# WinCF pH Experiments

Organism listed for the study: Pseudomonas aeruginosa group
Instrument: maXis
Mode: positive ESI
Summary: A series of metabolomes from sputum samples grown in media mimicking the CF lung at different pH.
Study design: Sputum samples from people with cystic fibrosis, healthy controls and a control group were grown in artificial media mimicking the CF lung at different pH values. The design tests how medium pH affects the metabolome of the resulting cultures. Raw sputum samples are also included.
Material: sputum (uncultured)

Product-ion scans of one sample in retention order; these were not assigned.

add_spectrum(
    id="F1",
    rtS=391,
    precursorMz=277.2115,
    mzs=[149.024,186.108,63.925,150.023,204.095,121.030,137.098,150.061,149.059,133.105,176.076,179.141,178.094,192.999,247.104,155.109,203.201,119.093],
    intensities=[100,13,13,12,11,11,11,10,10,10,10,10,8,8,8,8,8,8]
)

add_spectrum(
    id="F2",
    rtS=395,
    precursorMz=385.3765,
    mzs=[324.325,325.328,326.340,215.008,129.091,169.088,107.960,326.233,240.047,107.091,136.003,127.149,319.071,137.095,153.122,280.150,157.095,325.211],
    intensities=[100,31,11,7,7,6,6,6,6,6,5,5,5,5,5,5,5,5]
)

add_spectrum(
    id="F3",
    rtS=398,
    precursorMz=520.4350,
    mzs=[242.282,243.285,184.072,349.928,186.141,294.230,99.047,104.107,482.178,134.999,244.916,347.230,279.157,302.173,244.297,405.117,363.298,391.243],
    intensities=[100,56,19,10,8,8,8,8,8,7,7,7,7,7,7,7,7,7]
)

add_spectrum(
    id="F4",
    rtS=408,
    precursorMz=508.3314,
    mzs=[508.331,462.258,315.230,91.054,133.083,477.446,177.003,190.843,281.172,109.099,368.337,449.247,177.119,238.046,338.906,342.303,332.938,212.019],
    intensities=[100,28,24,22,22,22,21,21,21,20,20,20,20,20,20,19,18,18]
)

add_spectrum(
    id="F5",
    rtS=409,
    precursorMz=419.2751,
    mzs=[419.275,293.135,155.010,343.275,176.068,293.174,98.985,325.333,401.330,150.068,215.090,250.947,315.216,313.198,203.139,259.134,333.091,353.250],
    intensities=[100,15,7,6,6,6,5,5,5,5,5,5,5,5,5,5,5,5]
)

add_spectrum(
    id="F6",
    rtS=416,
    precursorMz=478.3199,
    mzs=[478.320,336.262,418.241,116.009,173.076,252.053,341.057,353.212,364.182,310.904,334.176,256.262,290.129,247.083,458.841,291.071,364.914,200.130],
    intensities=[100,15,13,12,12,12,11,11,11,11,11,11,10,10,10,10,10,10]
)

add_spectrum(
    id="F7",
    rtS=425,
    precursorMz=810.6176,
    mzs=[184.073,339.287,185.076,808.586,170.983,472.373,474.372,548.420,808.535,340.294,245.052,807.583,138.056,390.304,205.067,487.338,465.992,364.258],
    intensities=[100,12,8,7,6,5,5,5,5,4,4,4,4,4,4,4,4,4]
)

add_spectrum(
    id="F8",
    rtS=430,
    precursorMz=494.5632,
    mzs=[494.563,270.309,397.032,317.202,269.079,364.246,419.261,352.961,320.329,242.280,294.247,264.912,315.188,367.447,314.951,216.105,416.385,439.225],
    intensities=[100,14,13,12,11,11,11,11,10,10,10,10,10,10,10,10,10,10]
)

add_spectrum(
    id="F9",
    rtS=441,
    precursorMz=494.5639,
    mzs=[494.566,307.111,140.072,363.177,491.291,254.242,155.012,310.162,227.253,152.980,181.059,270.278,364.173,130.084,136.008,442.218,99.118,242.283],
    intensities=[100,14,12,12,11,11,10,10,10,9,9,9,9,9,9,8,8,8]
)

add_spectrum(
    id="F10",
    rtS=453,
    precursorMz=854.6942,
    mzs=[184.072,185.073,852.682,854.689,264.175,164.001,186.085,537.106,134.999,234.124,429.243,217.141,356.360,119.997,325.175,577.522,837.672,125.997],
    intensities=[100,13,11,6,5,5,5,5,5,5,5,4,4,4,4,4,4,4]
)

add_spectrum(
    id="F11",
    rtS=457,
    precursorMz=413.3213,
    mzs=[413.319,167.088,343.193,191.244,173.073,300.106,264.267,103.038,164.932,337.199,133.085,139.078,325.336,140.967,355.217,124.997,207.898,302.152],
    intensities=[100,15,13,13,13,12,12,12,12,12,11,11,11,11,11,10,10,10]
)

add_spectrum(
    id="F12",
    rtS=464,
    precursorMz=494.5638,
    mzs=[494.566,428.844,239.927,367.916,322.384,325.268,99.078,322.330,243.291,357.228,184.072,341.366,301.164,359.199,382.132,492.415,125.131,134.997],
    intensities=[100,8,7,7,6,6,6,6,5,5,5,5,5,5,5,5,5,5]
)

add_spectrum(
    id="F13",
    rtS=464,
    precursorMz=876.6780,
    mzs=[184.072,185.072,184.113,394.288,874.676,554.273,149.164,206.150,184.103,147.071,234.228,76.953,768.548,269.200,302.892,309.013,601.526,756.313],
    intensities=[100,10,8,7,7,7,7,6,6,6,6,6,6,5,5,5,5,5]
)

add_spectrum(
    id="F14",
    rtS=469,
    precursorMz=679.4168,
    mzs=[679.418,184.073,266.182,295.114,321.236,435.178,221.173,677.386,293.169,138.058,418.184,267.130,676.393,364.291,619.207,610.552,279.123,539.436],
    intensities=[100,29,20,16,16,16,16,15,15,13,12,12,11,11,11,10,10,10]
)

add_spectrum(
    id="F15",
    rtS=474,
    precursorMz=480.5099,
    mzs=[480.509,254.286,256.252,140.147,464.545,251.164,420.336,139.073,263.235,339.249,278.150,339.300,299.053,201.067,338.269,464.510,465.442,282.310],
    intensities=[100,23,16,15,15,14,14,13,13,13,13,12,12,12,12,12,12,11]
)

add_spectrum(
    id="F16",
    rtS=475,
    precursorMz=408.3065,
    mzs=[184.072,264.266,250.175,136.073,125.001,185.077,111.120,109.064,263.252,96.078,124.092,104.110,142.123,151.095,279.093,343.278,202.081,262.253],
    intensities=[100,82,46,25,19,16,14,14,13,13,12,12,12,12,12,12,11,11]
)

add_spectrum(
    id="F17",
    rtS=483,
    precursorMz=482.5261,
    mzs=[480.511,482.529,254.282,149.023,464.525,255.287,480.589,282.315,325.229,302.757,227.256,230.248,313.215,437.416,226.254,221.111,341.300,321.259],
    intensities=[100,60,25,19,18,13,11,11,11,10,10,10,10,10,9,9,9,9]
)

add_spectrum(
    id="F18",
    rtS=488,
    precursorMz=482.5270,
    mzs=[480.512,482.529,255.298,125.126,254.281,109.116,226.250,251.230,299.348,217.111,341.295,188.033,368.697,464.362,167.103,191.065,480.171,241.153],
    intensities=[100,60,20,18,18,17,17,14,14,13,13,13,12,12,12,12,11,11]
)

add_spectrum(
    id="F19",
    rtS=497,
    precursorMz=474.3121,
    mzs=[306.123,362.186,363.187,250.061,193.104,307.123,109.099,364.218,301.285,169.160,302.753,418.252,175.122,306.171,279.130,187.097,459.279,415.372],
    intensities=[100,96,40,24,14,14,12,12,12,11,11,11,11,11,11,10,10,10]
)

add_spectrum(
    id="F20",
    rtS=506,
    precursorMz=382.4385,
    mzs=[382.438,121.104,296.327,363.343,97.105,256.991,324.308,149.127,336.352,215.177,155.148,324.333,364.333,181.197,196.987,319.252,165.092,116.050],
    intensities=[100,17,16,15,15,13,13,13,13,12,12,12,12,11,11,11,11,11]
)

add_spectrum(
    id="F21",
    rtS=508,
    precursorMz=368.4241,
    mzs=[368.424,109.097,324.329,161.094,109.112,190.124,244.261,124.099,261.224,185.079,265.042,301.140,270.316,235.099,97.101,129.131,110.961,257.230],
    intensities=[100,24,21,14,13,13,12,12,12,12,12,12,12,11,11,11,11,11]
)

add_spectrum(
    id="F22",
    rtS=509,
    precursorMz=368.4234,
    mzs=[368.423,184.069,140.069,128.107,296.303,147.114,187.146,271.161,296.330,324.334,215.055,309.172,130.064,220.207,109.099,262.250,152.027,293.116],
    intensities=[100,13,8,7,6,6,6,6,6,6,5,5,5,5,5,5,5,4]
)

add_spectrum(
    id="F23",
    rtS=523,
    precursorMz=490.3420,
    mzs=[361.190,417.254,362.192,418.254,473.318,305.130,363.195,306.131,474.314,249.068,152.110,309.895,362.299,387.344,303.227,465.305,361.280,362.249],
    intensities=[100,43,21,14,13,12,9,8,7,6,4,4,4,4,4,4,3,3]
)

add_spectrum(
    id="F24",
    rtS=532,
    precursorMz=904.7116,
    mzs=[184.072,900.703,495.300,185.082,185.117,250.188,109.099,140.067,114.041,127.111,717.615,481.537,393.314,902.595,510.565,848.628,782.558,559.555],
    intensities=[100,18,12,12,12,11,11,10,10,9,9,9,9,9,9,9,8,8]
)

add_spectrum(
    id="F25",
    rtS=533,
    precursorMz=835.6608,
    mzs=[184.072,361.273,362.285,185.077,387.275,835.667,495.305,695.646,776.611,776.575,778.606,474.368,494.564,389.306,451.386,320.098,777.603,208.000],
    intensities=[100,51,25,20,18,17,17,17,14,11,10,10,9,9,9,9,9,8]
)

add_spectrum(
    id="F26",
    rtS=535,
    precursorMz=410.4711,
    mzs=[410.469,109.100,184.071,125.000,149.100,195.170,185.072,146.104,186.217,392.345,352.372,264.224,161.092,272.251,244.275,367.261,110.106,184.207],
    intensities=[100,25,18,16,16,15,15,14,14,14,13,13,12,12,11,11,11,11]
)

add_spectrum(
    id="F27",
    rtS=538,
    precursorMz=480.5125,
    mzs=[480.513,464.517,226.250,254.283,256.259,258.278,282.312,299.322,230.250,242.285,228.231,286.308,272.291,469.125,454.105,419.836,103.093,183.183],
    intensities=[100,12,7,7,5,4,3,3,3,3,3,2,2,2,2,2,2,2]
)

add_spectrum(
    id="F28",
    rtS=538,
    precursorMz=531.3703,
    mzs=[361.190,417.254,305.123,418.256,362.196,495.305,473.321,474.321,268.256,161.130,163.000,288.040,324.315,249.064,360.889,343.282,431.280,346.323],
    intensities=[100,89,40,29,24,18,18,18,16,15,14,13,13,12,12,12,11,11]
)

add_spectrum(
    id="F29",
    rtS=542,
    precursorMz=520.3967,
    mzs=[254.246,520.397,255.249,267.153,481.283,482.290,451.416,291.131,451.373,256.250,451.065,481.515,313.176,341.245,347.145,257.071,268.265,407.060],
    intensities=[100,26,16,10,8,7,6,5,5,5,5,5,4,4,4,4,4,4]
)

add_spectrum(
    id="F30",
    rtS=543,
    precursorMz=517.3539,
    mzs=[254.248,347.180,249.115,109.102,133.089,350.308,277.902,375.277,253.941,360.300,165.085,165.113,272.262,307.138,328.744,404.242,236.130,402.389],
    intensities=[100,23,12,12,11,10,10,9,9,9,9,9,9,9,8,8,7,7]
)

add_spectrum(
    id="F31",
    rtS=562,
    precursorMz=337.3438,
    mzs=[105.074,95.087,109.120,109.101,116.107,135.075,142.168,88.076,254.248,173.034,148.085,320.339,188.098,335.784,159.067,144.137,284.297,173.086],
    intensities=[100,99,98,86,85,74,71,69,66,65,62,60,59,58,57,55,55,53]
)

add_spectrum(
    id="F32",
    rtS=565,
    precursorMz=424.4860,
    mzs=[424.485,125.002,340.355,412.928,340.301,101.065,123.118,228.270,165.164,186.222,111.064,139.078,245.255,355.179,95.085,111.112,254.283,405.918],
    intensities=[100,12,10,10,10,9,9,9,9,9,9,8,7,7,7,7,7,7]
)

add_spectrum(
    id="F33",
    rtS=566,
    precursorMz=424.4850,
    mzs=[424.487,172.170,111.043,323.142,198.993,350.344,422.376,203.102,171.172,200.805,408.476,154.014,121.099,422.474,150.024,228.264,265.213,351.193],
    intensities=[100,14,11,11,10,10,9,9,9,8,8,8,7,7,7,7,7,6]
)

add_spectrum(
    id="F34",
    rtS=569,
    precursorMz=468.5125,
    mzs=[468.510,254.281,466.535,226.253,141.822,187.129,154.120,116.155,97.078,450.494,224.064,230.142,286.305,113.132,257.268,255.291,268.299,95.083],
    intensities=[100,24,23,19,14,14,13,13,13,13,12,12,12,11,11,11,11,11]
)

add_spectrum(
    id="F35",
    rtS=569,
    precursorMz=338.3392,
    mzs=[338.339,124.942,142.126,281.102,122.096,296.164,151.156,93.064,109.101,148.085,320.323,128.108,211.235,297.344,336.202,231.144,279.146,298.342],
    intensities=[100,10,8,8,8,8,8,7,7,6,6,6,6,6,6,6,6,6]
)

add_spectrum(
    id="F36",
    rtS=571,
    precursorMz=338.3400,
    mzs=[338.341,135.009,133.075,111.118,170.160,284.287,318.181,278.287,254.134,336.189,270.183,297.163,296.101,148.121,221.223,299.305,291.122,210.085],
    intensities=[100,10,9,8,8,8,8,8,7,7,7,7,6,6,6,6,6,6]
)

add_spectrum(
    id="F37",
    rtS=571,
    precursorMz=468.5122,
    mzs=[468.510,240.266,268.296,450.498,135.057,100.074,117.071,230.258,242.248,291.301,283.162,282.314,228.279,255.297,433.392,257.268,139.144,228.012],
    intensities=[100,33,31,22,13,12,12,12,12,12,11,11,11,11,11,10,10,10]
)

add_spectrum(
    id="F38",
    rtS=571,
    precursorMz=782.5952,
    mzs=[184.072,185.076,446.341,339.292,340.291,343.330,164.004,337.277,301.135,447.337,146.979,361.343,725.498,391.369,289.117,162.954,723.542,184.120],
    intensities=[100,17,16,15,14,10,9,9,9,8,8,8,8,7,7,6,6,6]
)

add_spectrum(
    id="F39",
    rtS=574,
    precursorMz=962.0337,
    mzs=[480.514,482.528,481.515,483.542,522.586,428.214,482.585,373.442,480.164,425.348,98.920,221.137,487.439,538.587,598.358,794.621,366.370,219.182],
    intensities=[100,66,44,17,16,9,9,8,8,8,7,7,7,6,6,6,6,6]
)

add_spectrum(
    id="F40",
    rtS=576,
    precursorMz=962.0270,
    mzs=[480.512,482.530,481.518,483.530,424.502,484.529,482.585,191.027,427.415,480.428,793.042,523.596,796.813,263.081,539.583,367.844,545.538,594.683],
    intensities=[100,69,28,21,6,6,4,4,4,4,4,4,4,4,4,4,3,3]
)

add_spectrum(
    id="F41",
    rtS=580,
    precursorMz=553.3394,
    mzs=[497.279,498.280,441.216,282.314,550.623,535.547,497.331,536.570,286.307,317.206,442.237,551.635,492.583,214.248,550.426,268.294,331.156,438.968],
    intensities=[100,45,18,14,14,12,12,12,11,9,8,8,8,8,8,8,8,8]
)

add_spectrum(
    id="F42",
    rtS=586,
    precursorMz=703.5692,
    mzs=[184.073,339.291,701.433,264.266,186.084,166.099,313.276,502.505,180.193,235.157,265.261,97.102,340.294,685.596,227.200,407.346,185.080,247.239],
    intensities=[100,31,27,11,11,9,8,7,5,5,5,5,5,5,5,5,5,5]
)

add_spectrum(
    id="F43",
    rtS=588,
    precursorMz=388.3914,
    mzs=[388.392,189.092,324.337,177.063,220.036,244.148,330.332,199.144,108.080,116.003,119.089,343.252,178.168,376.167,204.177,373.220,123.942,166.121],
    intensities=[100,11,11,10,10,9,9,9,9,9,9,8,8,8,7,7,7,7]
)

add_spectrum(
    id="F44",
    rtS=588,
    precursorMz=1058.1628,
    mzs=[522.595,523.600,536.567,524.595,539.588,522.684,882.664,485.234,523.700,258.152,204.072,389.294,173.100,870.018,511.596,823.674,393.266,542.876],
    intensities=[100,67,19,14,11,8,7,7,7,7,6,6,6,6,6,6,6,6]
)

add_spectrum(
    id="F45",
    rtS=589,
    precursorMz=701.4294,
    mzs=[184.072,701.428,339.287,264.266,166.094,699.749,236.234,340.291,562.526,185.106,163.094,339.381,124.132,265.258,507.486,165.159,167.099,643.387],
    intensities=[100,68,31,26,22,10,10,10,10,9,9,7,7,7,7,6,6,6]
)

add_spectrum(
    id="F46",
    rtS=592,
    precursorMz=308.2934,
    mzs=[308.291,122.074,185.796,134.098,214.097,198.108,171.115,135.119,207.115,268.297,252.144,165.109,176.976,109.101,97.027,186.092,166.098,213.097],
    intensities=[100,21,14,13,13,13,12,11,11,10,9,9,9,8,7,7,7,6]
)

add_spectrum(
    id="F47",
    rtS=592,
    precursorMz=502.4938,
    mzs=[500.524,499.986,162.090,481.510,124.039,287.315,223.089,402.098,500.302,131.079,373.212,283.199,250.081,125.874,361.266,167.994,469.340,268.296],
    intensities=[100,88,81,74,71,67,65,63,62,61,61,60,59,57,57,55,55,54]
)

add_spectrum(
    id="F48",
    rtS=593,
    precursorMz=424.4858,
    mzs=[424.485,109.103,121.101,172.168,228.270,133.098,134.095,166.164,333.308,345.336,163.150,266.273,111.112,262.108,97.106,155.069,195.106,268.297],
    intensities=[100,12,10,8,8,7,7,7,6,6,6,6,5,5,5,5,5,5]
)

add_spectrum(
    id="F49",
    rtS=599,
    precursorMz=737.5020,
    mzs=[184.072,185.079,438.511,483.528,522.589,482.525,593.576,623.390,343.271,186.076,349.270,734.556,129.014,298.284,440.510,181.085,300.220,139.926],
    intensities=[100,11,10,8,8,8,8,7,7,7,7,7,6,6,6,6,6,6]
)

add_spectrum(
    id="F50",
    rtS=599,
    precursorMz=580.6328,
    mzs=[282.314,254.282,493.556,296.334,284.289,492.552,286.305,283.319,520.581,577.478,297.336,510.574,255.286,301.141,114.092,140.142,279.106,494.566],
    intensities=[100,78,39,38,36,31,29,28,28,26,26,26,25,25,22,21,21,21]
)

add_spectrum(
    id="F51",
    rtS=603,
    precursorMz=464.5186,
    mzs=[464.522,270.318,240.267,242.281,284.292,97.108,282.288,121.104,258.313,462.501,215.257,228.235,132.101,268.334,135.001,328.976,462.388,127.111],
    intensities=[100,25,22,21,21,18,18,17,16,16,16,15,14,14,14,14,14,13]
)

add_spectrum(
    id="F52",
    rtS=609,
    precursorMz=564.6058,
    mzs=[284.291,564.611,286.309,562.467,522.562,562.598,255.749,510.561,289.188,285.322,255.222,511.558,149.022,282.278,138.907,405.401,549.580,151.097],
    intensities=[100,45,44,27,23,23,23,21,21,20,20,19,19,18,18,17,17,17]
)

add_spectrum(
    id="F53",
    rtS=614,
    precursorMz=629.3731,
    mzs=[629.372,464.517,124.084,140.048,456.412,492.548,608.695,302.000,133.087,438.502,356.916,121.110,351.216,303.165,622.505,240.185,507.401,301.271],
    intensities=[100,15,10,9,9,9,9,9,9,9,9,9,8,8,8,8,8,7]
)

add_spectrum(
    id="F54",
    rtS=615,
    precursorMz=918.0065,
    mzs=[522.595,523.596,382.403,396.420,397.413,538.590,157.108,509.590,538.672,510.565,186.075,523.707,226.950,384.408,438.495,536.577,665.343,857.621],
    intensities=[100,31,20,13,12,9,8,8,7,7,7,7,6,6,6,6,6,6]
)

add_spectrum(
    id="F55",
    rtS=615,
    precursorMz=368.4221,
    mzs=[368.422,324.330,315.268,188.073,366.369,188.030,366.399,139.066,275.161,185.152,184.082,109.109,162.047,180.174,164.926,173.094,308.022,132.052],
    intensities=[100,16,9,9,9,9,8,8,8,7,7,6,6,6,6,6,6,6]
)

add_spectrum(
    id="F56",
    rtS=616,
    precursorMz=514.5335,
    mzs=[511.562,512.563,514.533,258.279,283.316,493.551,282.313,255.284,254.285,269.303,512.521,494.553,287.311,256.286,396.415,494.507,219.096,286.308],
    intensities=[100,47,24,17,16,16,11,9,7,7,7,7,6,6,6,5,5,5]
)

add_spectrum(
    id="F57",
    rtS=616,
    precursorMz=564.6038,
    mzs=[284.292,256.261,562.575,149.024,310.308,282.330,299.304,286.311,167.107,504.474,522.553,562.428,285.295,287.311,289.201,242.247,266.290,437.273],
    intensities=[100,42,28,26,23,21,18,17,16,15,15,14,13,13,12,11,11,11]
)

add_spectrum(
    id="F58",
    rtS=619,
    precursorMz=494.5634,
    mzs=[494.561,254.283,240.266,268.295,242.283,478.538,258.278,492.545,256.262,270.315,155.191,454.494,478.491,226.255,285.297,259.277,187.040,449.686],
    intensities=[100,19,14,8,6,6,6,5,5,5,5,4,4,4,4,4,4,3]
)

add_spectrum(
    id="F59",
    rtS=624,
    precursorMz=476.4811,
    mzs=[476.485,473.487,474.490,148.037,152.147,266.240,166.100,134.061,313.711,230.169,315.188,373.224,456.489,93.068,251.085,433.409,474.443,201.113],
    intensities=[100,60,30,15,14,14,13,13,12,11,11,11,11,11,11,11,11,10]
)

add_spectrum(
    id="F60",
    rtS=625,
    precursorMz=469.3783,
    mzs=[466.537,467.535,254.283,469.376,287.175,240.268,244.257,450.499,227.255,258.275,283.344,241.139,272.154,421.362,242.284,109.104,212.239,228.232],
    intensities=[100,98,66,56,53,50,42,41,39,30,29,26,26,26,25,25,25,24]
)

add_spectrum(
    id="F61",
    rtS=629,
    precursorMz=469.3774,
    mzs=[467.538,466.535,240.265,287.171,244.270,254.286,469.379,254.247,226.254,241.268,257.262,230.241,296.327,258.276,268.296,104.963,240.292,301.154],
    intensities=[100,70,18,17,16,11,9,9,8,8,8,7,6,6,6,6,6,6]
)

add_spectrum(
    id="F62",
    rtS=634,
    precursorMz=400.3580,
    mzs=[400.359,398.437,338.362,281.213,143.157,137.098,226.261,114.091,142.159,106.081,109.098,132.108,209.118,221.114,259.199,286.118,141.123,282.114],
    intensities=[100,8,7,6,6,6,6,6,6,6,5,5,5,5,5,5,5,5]
)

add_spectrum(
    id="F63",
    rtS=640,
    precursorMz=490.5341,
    mzs=[490.536,254.248,242.285,158.981,242.255,153.089,428.427,105.071,256.267,164.089,121.100,370.355,243.299,254.288,270.321,219.177,111.130,237.030],
    intensities=[100,47,32,27,27,26,25,23,23,22,22,22,22,22,22,21,21,21]
)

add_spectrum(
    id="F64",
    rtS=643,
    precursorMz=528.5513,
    mzs=[525.609,528.552,526.608,282.313,283.321,255.292,287.313,124.093,359.748,212.232,436.496,524.571,271.326,284.252,210.224,314.245,464.494,135.002],
    intensities=[100,50,19,19,14,14,13,13,12,11,11,11,11,11,11,11,11,11]
)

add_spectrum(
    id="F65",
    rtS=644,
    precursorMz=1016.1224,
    mzs=[522.599,523.602,524.601,494.533,495.538,881.758,522.700,522.509,470.335,467.539,523.871,520.337,482.526,525.580,525.616,878.596,526.464,955.895],
    intensities=[100,40,13,7,5,4,3,3,3,2,2,2,2,2,2,2,2,2]
)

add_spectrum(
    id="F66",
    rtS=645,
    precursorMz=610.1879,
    mzs=[355.071,282.317,356.072,285.009,239.096,299.062,373.083,221.084,357.072,167.054,300.064,415.041,283.320,240.093,286.008,149.046,418.997,520.580],
    intensities=[100,51,51,43,40,33,24,23,20,18,18,15,14,14,12,12,11,11]
)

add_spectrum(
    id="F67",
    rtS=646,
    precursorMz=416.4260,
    mzs=[416.428,162.051,119.083,268.302,166.098,213.122,327.997,123.114,315.260,134.998,117.102,124.084,372.251,375.091,366.410,317.881,341.173,414.467],
    intensities=[100,17,12,11,11,11,11,10,10,10,9,9,9,9,8,8,8,8]
)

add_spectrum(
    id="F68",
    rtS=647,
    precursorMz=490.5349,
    mzs=[490.532,270.279,447.394,488.509,219.192,241.047,339.109,221.141,242.271,233.078,124.089,390.220,339.340,448.450,123.119,193.166,237.223,248.238],
    intensities=[100,64,49,48,41,39,39,36,36,35,35,33,32,32,32,32,32,32]
)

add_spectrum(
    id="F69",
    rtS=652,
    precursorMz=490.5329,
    mzs=[270.313,242.282,487.452,270.279,108.093,347.923,487.663,166.113,284.285,256.287,265.097,102.976,319.220,97.064,311.129,352.271,397.420,407.204],
    intensities=[100,73,67,62,57,55,53,53,52,51,51,48,48,47,44,44,43,43]
)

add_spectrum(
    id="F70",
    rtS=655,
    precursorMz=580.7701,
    mzs=[256.319,522.715,492.663,523.716,494.651,580.766,546.663,491.312,578.788,347.033,358.322,237.157,243.165,293.211,387.293,285.357,520.748,525.659],
    intensities=[100,85,50,49,43,35,33,32,31,31,31,29,29,29,27,26,26,26]
)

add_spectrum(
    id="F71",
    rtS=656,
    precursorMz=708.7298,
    mzs=[607.576,663.656,551.496,664.659,608.579,552.503,609.587,496.420,553.503,665.660,664.746,610.590,495.414,687.703,666.673,540.573,313.368,446.491],
    intensities=[100,99,51,43,41,13,10,8,8,7,6,6,5,5,5,5,4,4]
)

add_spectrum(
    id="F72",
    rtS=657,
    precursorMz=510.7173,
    mzs=[510.715,508.738,492.696,492.744,482.336,333.382,133.133,156.188,507.688,493.693,493.710,176.117,434.197,467.347,337.719,230.738,464.669,507.423],
    intensities=[100,42,6,5,5,5,5,5,4,4,4,4,4,4,4,4,4,3]
)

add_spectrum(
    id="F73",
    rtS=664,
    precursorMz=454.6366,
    mzs=[452.655,452.721,187.094,137.825,345.232,205.261,161.187,177.065,326.739,141.140,399.396,303.320,249.298,265.252],
    intensities=[100,17,11,9,9,9,8,8,8,8,8,8,7,7]
)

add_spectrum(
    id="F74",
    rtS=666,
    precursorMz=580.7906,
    mzs=[522.737,562.742,492.679,523.740,538.731,563.746,492.760,493.681,520.714,153.196,128.109,254.263,339.213,132.134,307.259,321.249,494.689,254.314],
    intensities=[100,56,55,47,40,26,24,23,20,20,18,18,18,17,17,17,17,16]
)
